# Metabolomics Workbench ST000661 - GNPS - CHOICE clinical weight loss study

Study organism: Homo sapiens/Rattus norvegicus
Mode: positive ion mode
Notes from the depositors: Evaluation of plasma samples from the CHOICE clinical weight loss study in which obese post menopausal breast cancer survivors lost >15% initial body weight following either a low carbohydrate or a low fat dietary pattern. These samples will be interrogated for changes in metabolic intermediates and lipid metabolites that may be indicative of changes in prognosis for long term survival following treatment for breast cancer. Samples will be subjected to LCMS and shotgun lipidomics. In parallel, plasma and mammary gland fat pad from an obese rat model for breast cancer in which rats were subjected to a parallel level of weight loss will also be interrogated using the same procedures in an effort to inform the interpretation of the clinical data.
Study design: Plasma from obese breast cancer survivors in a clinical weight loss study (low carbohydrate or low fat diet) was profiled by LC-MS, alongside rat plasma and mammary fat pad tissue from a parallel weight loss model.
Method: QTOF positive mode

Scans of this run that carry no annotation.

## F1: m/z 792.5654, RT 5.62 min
339.2908|100; 493.3125|82; 631.4933|73; 775.5657|71; 293.2106|52; 757.5544|52; 465.3565|47; 774.5879|27; 521.3524|25; 603.4635|23; 613.4873|22; 184.0724|19; 519.3324|18; 465.3213|16; 597.4904|15; 463.3065|14; 741.5369|14; 601.5096|12; 603.5235|10; 547.3632|9; 463.3390|8; 575.5020|7; 741.5649|7; 467.3733|7; 277.2188|7; 605.4833|6; 651.5406|6; 739.5198|6

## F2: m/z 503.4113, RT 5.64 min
503.4106|100; 431.3499|57; 443.3486|20; 167.0699|20; 425.3434|14; 207.1004|11; 415.3565|10; 473.3923|9; 401.3401|9; 179.0717|9; 445.3633|9; 461.3581|9; 247.1386|7; 413.3310|7; 289.2839|6; 189.0881|6; 305.2220|5; 137.0600|5; 485.3988|4; 217.1228|4; 407.3293|4; 397.3440|4; 203.1065|4; 229.1255|4; 187.1105|4; 461.3855|4; 183.0634|4; 125.0626|4

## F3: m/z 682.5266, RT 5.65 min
682.5270|100; 605.4738|41; 293.2117|36; 409.2575|36; 547.4737|19; 355.2859|18; 437.2902|12; 665.5136|8; 577.4409|7; 493.3924|6; 647.5007|6; 285.2391|5; 377.2691|4; 337.2707|4; 647.4819|4; 636.4752|4; 622.3304|4; 393.2523|4; 385.2645|4; 355.3117|3; 411.2773|3; 631.4938|3; 629.4775|3; 277.2188|3; 275.2019|3; 385.2507|3; 243.2037|2; 147.1139|2

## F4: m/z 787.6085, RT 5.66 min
602.5222|100; 601.5182|11; 769.5827|6; 505.3495|3; 615.4922|2

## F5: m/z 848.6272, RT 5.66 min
848.6188|100; 575.3604|17; 605.4769|12; 521.3830|9; 761.4459|7; 293.2112|7; 831.6076|6; 813.5784|5; 830.6168|4; 789.5078|2; 814.6272|2; 457.1996|2; 615.4929|2; 665.5037|2; 537.3855|2; 551.3633|2; 813.6263|2; 599.5101|1; 575.4977|1; 797.6074|1; 795.5970|1; 830.6554|1; 589.4832|1; 551.3327|1; 779.5870|1; 785.5860|1; 277.2208|1; 535.3838|1

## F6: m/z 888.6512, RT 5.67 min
628.5414|100; 611.5404|80; 871.5720|34; 870.6448|29; 853.6013|29; 835.6220|18; 830.5825|16; 870.6063|13; 613.4846|10; 871.6259|10; 830.6218|9; 631.4948|9; 812.5886|6; 793.5769|6; 885.7692|5; 852.5759|5; 844.6287|5; 591.3792|5; 716.4843|5; 713.4942|5; 633.5153|4; 627.5239|4; 606.3734|4; 171.1052|4; 885.8175|4; 871.5379|4; 871.6631|4; 870.6930|4

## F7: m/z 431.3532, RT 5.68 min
431.3576|100; 237.0830|72; 195.0363|50; 116.9682|17; 167.0703|16; 151.0755|5; 165.0905|4; 134.9807|3; 166.0940|3; 403.3591|2; 207.0977|2; 193.0867|2; 179.1078|2; 175.0781|2; 189.0972|2; 181.0929|1; 177.0910|1

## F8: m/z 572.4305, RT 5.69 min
572.4308|100; 429.3730|43; 447.3821|15; 526.4271|11; 554.4240|11; 165.0902|9; 411.3599|2; 149.0943|1; 205.1260|1; 163.1125|1; 358.2025|1; 401.3402|1; 378.4060|1; 570.6242|1; 554.5334|1; 175.1129|1; 387.3599|1; 498.3607|1; 232.0958|1; 570.6720|1

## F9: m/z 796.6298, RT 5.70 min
505.3536|100; 761.5939|83; 637.4698|67; 467.3739|65; 589.4805|63; 778.5779|38; 601.5178|34; 381.2278|25; 277.2145|22; 692.5071|19; 779.5881|19; 621.4399|12; 743.5668|12; 491.4034|8; 493.3922|8; 523.3714|7; 760.6173|7; 737.4174|6; 727.5474|6; 745.5745|6; 736.5157|5; 575.5081|5; 171.1074|5; 361.2706|5; 678.5416|5; 599.5004|5; 184.0739|5; 617.5136|5

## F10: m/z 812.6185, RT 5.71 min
812.6157|100; 627.5270|38; 467.3712|10; 637.4675|8; 505.3524|8; 626.5251|6; 589.4855|6; 794.5943|5; 761.5902|5; 625.5201|4; 381.2286|3; 605.4778|2; 184.0734|2; 521.3456|2; 340.2922|2; 759.5814|2; 777.5984|1; 293.2139|1; 339.2902|1; 549.4860|1; 277.2144|1; 483.3666|1; 724.4900|1; 421.2616|1; 561.5044|1; 518.3687|1; 808.5522|1; 615.5087|1

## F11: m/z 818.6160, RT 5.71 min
818.6117|100; 521.3468|41; 629.4777|31; 491.3727|24; 293.2108|14; 801.5891|9; 783.5753|9; 800.6139|2; 800.5834|2; 519.3297|2; 765.5732|1; 759.4371|1; 601.5267|1; 784.5855|1; 493.3876|1; 520.3344|1; 701.5103|1; 263.2360|1; 547.3506|1

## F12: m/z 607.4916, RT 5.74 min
607.4883|100; 589.4821|83; 351.2549|36; 313.2732|31; 277.2133|21; 467.3763|16; 319.1946|12; 507.4132|11; 547.3705|8; 589.4370|6; 293.2144|4; 163.1100|4; 435.2865|2

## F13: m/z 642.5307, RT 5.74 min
507.4023|100; 467.3743|100; 642.5294|64; 591.4996|63; 313.2746|56; 573.4894|26; 335.2592|22; 589.4835|21; 261.2229|17; 351.2520|16; 607.4839|14; 243.2074|10; 277.2120|8; 351.2144|6; 147.1168|5; 524.4293|5; 624.5693|4; 573.5306|4; 317.2498|4; 177.1286|4; 239.2424|4; 149.1306|4; 109.1008|3; 259.2086|3; 491.4053|3; 411.3422|3; 606.5095|3; 507.4500|3

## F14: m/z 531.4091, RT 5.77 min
531.4028|100; 362.2799|25; 345.2027|18; 273.1895|5

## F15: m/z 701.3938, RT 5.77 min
184.0712|100; 684.4828|26; 124.9982|4

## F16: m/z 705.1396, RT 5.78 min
184.0737|100; 185.0764|18; 125.0005|5; 686.5699|3; 86.0989|3

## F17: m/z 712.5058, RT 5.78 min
684.4980|100; 712.5059|79; 571.4780|22; 184.0741|20; 136.0788|4; 125.0038|4; 185.0772|3

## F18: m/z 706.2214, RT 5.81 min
184.0734|100; 185.0767|31; 186.0780|14; 125.0003|7; 687.5712|4; 703.3432|3; 86.0974|2

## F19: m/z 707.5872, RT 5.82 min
184.0733|100; 185.0765|32; 186.0778|24; 187.0805|6; 125.0002|3

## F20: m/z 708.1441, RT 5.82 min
184.0725|100; 185.0754|43; 186.0790|41; 657.5042|8; 187.0823|3; 125.0043|3; 185.0967|2

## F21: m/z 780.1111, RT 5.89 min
573.4758|100; 184.0729|96; 185.0756|34; 762.5710|23; 185.0986|11

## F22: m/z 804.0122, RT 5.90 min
184.0735|100; 782.5730|52; 786.6237|12; 125.0010|11; 745.5602|11; 744.5594|9; 502.3234|9; 782.6138|8; 521.3383|6; 277.2151|6; 505.3494|6; 761.6049|6; 467.3742|6; 508.3883|5; 599.5027|5; 785.6069|5; 504.3654|4; 589.4909|4; 185.8611|4; 547.3549|3; 207.1440|3; 443.2585|3; 786.6002|3; 631.4836|3; 589.4659|3; 520.3467|2; 507.3535|2

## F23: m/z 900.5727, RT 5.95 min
706.5392|100; 900.5829|67; 184.0727|15; 653.5496|11; 603.5366|4; 882.5436|4; 601.5247|3; 882.6238|2; 628.5385|2; 812.5159|2

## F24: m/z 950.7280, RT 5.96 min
950.7186|100; 756.5540|41; 932.7000|6; 605.4761|4; 184.0733|4; 915.6973|4; 897.6758|3; 932.6268|3; 587.4663|3; 881.6982|2; 293.2093|2; 659.4521|2; 755.5403|2; 627.5297|2; 914.6848|2; 603.5309|2; 759.5850|2; 601.5162|1; 589.4835|1; 899.6915|1; 543.3671|1; 797.5771|1; 855.5837|1; 799.6096|1; 603.4500|1; 892.6125|1; 606.4724|1; 757.5489|1

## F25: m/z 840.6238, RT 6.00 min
840.6132|100; 782.5683|26; 655.5602|15; 822.5961|8; 184.0736|5; 654.5525|3; 545.3866|2; 653.5496|2; 493.3890|2; 546.3848|2; 805.6003|2; 495.4020|2; 614.4903|2; 599.5004|1; 507.3268|1; 605.4713|1; 559.3705|1; 789.6200|1; 603.5350|1; 665.5015|1; 560.3654|1; 823.6109|1; 615.4969|1; 617.5099|1; 277.2166|1; 558.3675|1; 506.3607|1; 511.4048|1

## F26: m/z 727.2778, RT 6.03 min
184.0744|100; 124.9995|7

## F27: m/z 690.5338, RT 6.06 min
690.5405|100; 672.5358|37; 549.4922|26; 613.4857|19; 673.4867|18; 637.5837|16; 184.0708|16; 549.5349|15; 277.2323|10; 393.2450|9; 505.3862|4

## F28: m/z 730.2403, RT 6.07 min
184.0747|100; 125.0006|5; 728.3220|4; 185.0779|3; 264.2883|3

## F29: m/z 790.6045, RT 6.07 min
605.5425|100; 732.5555|26; 604.5388|24; 649.5208|14; 603.5352|14; 184.0736|13

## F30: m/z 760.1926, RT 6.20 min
184.0734|100; 185.0762|17; 758.5630|7; 125.0003|6; 86.0982|2

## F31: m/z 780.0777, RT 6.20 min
184.0721|100; 759.5693|51; 758.5646|32; 760.5389|17; 759.6036|17; 185.0734|16; 124.9977|13; 760.6129|10; 604.5428|9; 479.3227|6; 760.5914|3

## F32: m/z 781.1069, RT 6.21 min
597.4860|100; 721.4677|58; 575.4944|58; 184.0734|57; 146.9804|31; 86.0955|9; 465.2278|5

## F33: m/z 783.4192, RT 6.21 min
184.0733|100; 185.0758|22; 781.0840|9; 125.0001|5

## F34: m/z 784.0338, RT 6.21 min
184.0733|100; 185.0759|18; 124.9999|5; 781.0839|4; 86.0980|2

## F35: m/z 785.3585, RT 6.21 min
184.0728|100; 185.0754|31; 186.0777|13; 783.5707|5; 125.0000|5; 782.0987|3; 782.0753|3; 187.0803|2; 783.0740|2

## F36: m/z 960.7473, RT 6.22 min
960.7391|100; 613.4848|17; 907.7072|15; 925.7084|15; 889.6968|8; 701.5026|5; 942.6851|5; 942.7292|5; 785.5692|5; 645.4636|4; 801.5605|3; 783.5834|3; 825.6166|3; 293.2108|3; 924.7360|3; 491.3661|3; 614.4872|3; 785.6041|2; 627.4627|2; 489.3748|2; 659.4611|2; 942.7673|2; 644.4594|2; 629.4863|2; 629.5125|2; 627.4503|2; 615.4902|2; 775.5878|2

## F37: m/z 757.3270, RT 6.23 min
184.0738|100; 478.3372|9; 575.5068|6; 185.0775|3; 125.0009|3

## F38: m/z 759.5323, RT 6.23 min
184.0739|100; 185.0761|32; 757.1691|10; 125.0004|6; 86.0989|3

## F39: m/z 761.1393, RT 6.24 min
184.0734|100; 185.0766|33; 759.5728|13; 186.0773|11; 125.0002|6; 758.1682|3; 86.1000|2; 497.3454|2

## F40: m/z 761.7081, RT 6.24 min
184.0737|100; 185.0765|41; 186.0780|32; 759.1644|6; 187.0806|5; 125.0005|3

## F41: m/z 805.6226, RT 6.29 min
805.6143|100; 184.0735|26; 746.4752|15; 622.4907|13; 787.6070|5; 747.5693|3; 785.5973|3; 784.5895|3; 788.5952|3; 621.4854|3; 770.6001|3; 620.5312|3; 523.3608|3; 787.5727|2; 521.3473|2; 606.5623|2; 785.5735|2; 495.4091|2; 619.5612|1; 803.0259|1; 577.3928|1; 525.3760|1; 780.5677|1; 752.5952|1; 770.5602|1; 491.4054|1; 784.5635|1; 522.3550|1

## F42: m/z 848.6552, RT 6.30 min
848.6539|100; 601.5181|33; 549.3773|28; 551.3958|22; 831.6273|9; 813.6239|5; 575.4962|5; 795.6100|4; 830.6116|4; 339.2896|2; 785.6299|2; 533.3785|2; 505.3881|2; 830.5686|2; 779.6185|2; 503.3723|1; 337.2716|1; 521.4030|1; 767.5928|1; 547.4830|1; 551.4973|1; 599.4981|1; 529.3513|1; 813.6605|1; 531.3760|1; 831.6747|1; 788.4839|1; 523.4023|1

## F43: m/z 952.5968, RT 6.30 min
758.5692|100; 952.6020|24; 184.0733|12

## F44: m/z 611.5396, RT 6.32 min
611.5391|100; 262.2514|34; 307.3052|14; 280.2649|10; 593.5182|8; 345.2191|4; 269.2207|4; 321.1168|3; 57.0716|3; 173.1295|2; 95.0862|2; 85.1043|2; 280.2868|2; 265.2545|2; 121.1108|1; 250.2715|1; 81.0727|1

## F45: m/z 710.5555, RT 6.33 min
361.2745|100; 350.2458|58; 569.4887|26; 437.2907|17; 383.3094|14; 575.5042|14; 381.2997|13; 675.5223|9; 413.2899|9; 337.2741|8; 484.2836|7; 252.2671|7; 692.4980|6; 293.2068|6; 313.2765|5; 393.2706|4; 133.1014|4; 615.5156|4; 424.2837|4; 287.2429|4; 121.1011|4; 265.2523|4; 135.1154|4; 659.5152|4; 269.2234|4; 203.1793|3; 575.5322|3; 161.1259|3

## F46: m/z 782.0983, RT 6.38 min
184.0726|100; 579.5353|71; 663.2619|14; 340.2941|10; 577.5190|10; 124.9983|6; 327.2890|2

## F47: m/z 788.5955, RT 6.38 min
603.5345|100; 788.5926|80; 184.0734|13; 784.5855|5; 186.0787|4; 185.0766|3

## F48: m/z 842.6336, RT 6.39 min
657.5729|100; 784.5869|62; 656.5699|20; 184.0734|13; 655.5660|12; 544.3415|2

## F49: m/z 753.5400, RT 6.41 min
627.5349|100; 694.5159|49; 184.0753|47; 570.5222|26; 341.3086|19; 612.5038|13; 287.2372|9; 269.2258|7; 125.0015|5; 655.5632|4; 694.5541|4; 189.1758|3; 155.0081|3; 343.2607|3; 395.3182|3; 718.5254|3; 655.4844|3; 751.1814|2

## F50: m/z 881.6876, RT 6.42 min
863.6652|100; 821.5446|69; 628.5311|42; 863.6014|41; 625.4432|29; 604.5312|21; 600.5083|21; 611.4723|17; 589.4792|16; 293.2091|15; 607.4342|14; 601.3896|14; 587.4539|14; 846.6474|14; 603.5409|13; 277.2143|13; 661.4642|12; 625.3860|12; 503.3317|10; 812.6554|10; 706.5460|9; 645.4632|9; 643.4364|9; 639.6135|9; 628.5596|9; 587.4834|8; 551.3831|8; 550.3998|8

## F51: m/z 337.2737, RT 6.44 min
337.2740|100; 83.0918|10; 95.0879|8; 79.0569|7; 69.0720|5; 69.0774|5; 279.0932|4; 263.2574|4; 254.1550|4; 109.1032|4; 93.0722|3; 153.0610|3; 67.0560|3; 245.2250|2; 121.1025|1
